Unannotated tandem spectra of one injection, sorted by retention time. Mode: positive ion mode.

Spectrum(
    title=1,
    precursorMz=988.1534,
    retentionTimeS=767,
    peakList=[
    (900.0938, 6),
    (900.5994, 11),
    (901.6135, 4),
    (921.6113, 12),
    (922.1062, 9),
    (922.6096, 5),
    (943.6251, 4),
    (944.1290, 7),
    (988.1513, 100)
]
)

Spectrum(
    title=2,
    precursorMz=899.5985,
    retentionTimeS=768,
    peakList=[
    (311.2930, 5),
    (897.5507, 2),
    (897.9875, 2),
    (899.5975, 100)
]
)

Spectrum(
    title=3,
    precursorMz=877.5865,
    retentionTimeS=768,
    peakList=[
    (311.2941, 4),
    (877.5854, 100)
]
)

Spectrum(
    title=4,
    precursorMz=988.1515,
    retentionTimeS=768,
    peakList=[
    (311.2958, 5),
    (899.5862, 4),
    (900.0967, 15),
    (900.6080, 12),
    (901.1095, 6),
    (921.6124, 8),
    (922.1244, 9),
    (923.1337, 4),
    (986.6362, 3),
    (988.1530, 100)
]
)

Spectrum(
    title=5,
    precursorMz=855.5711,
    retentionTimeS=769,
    peakList=[
    (311.2956, 3),
    (855.5723, 100)
]
)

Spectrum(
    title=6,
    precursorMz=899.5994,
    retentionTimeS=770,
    peakList=[
    (833.5665, 3),
    (855.5756, 2),
    (899.6000, 100)
]
)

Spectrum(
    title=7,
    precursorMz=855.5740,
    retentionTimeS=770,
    peakList=[
    (852.5964, 3),
    (855.5709, 100)
]
)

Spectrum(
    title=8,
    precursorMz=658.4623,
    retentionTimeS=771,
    peakList=[
    (655.3431, 6),
    (656.4519, 5),
    (658.4604, 100)
]
)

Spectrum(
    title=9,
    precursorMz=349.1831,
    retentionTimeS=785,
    peakList=[
    (293.1375, 4),
    (347.1265, 5),
    (347.1669, 21),
    (349.1835, 100)
]
)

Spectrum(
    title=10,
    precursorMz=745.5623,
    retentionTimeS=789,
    peakList=[
    (184.0735, 100),
    (185.0759, 4),
    (265.2530, 5),
    (601.5111, 4),
    (603.5352, 73),
    (604.5387, 29),
    (605.5424, 8)
]
)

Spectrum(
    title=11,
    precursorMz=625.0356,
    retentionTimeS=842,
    peakList=[
    (477.9909, 4),
    (540.0078, 11),
    (622.0306, 100),
    (623.0339, 18)
]
)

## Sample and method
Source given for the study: food metagenome
Instrument: maXis
Preparation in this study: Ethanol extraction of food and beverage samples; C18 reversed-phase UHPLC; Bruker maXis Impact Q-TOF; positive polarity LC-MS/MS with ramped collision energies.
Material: food and beverage
Extract: ethanol
Method: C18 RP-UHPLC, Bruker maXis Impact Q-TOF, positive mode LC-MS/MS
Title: Global Foodomics dataset 3500
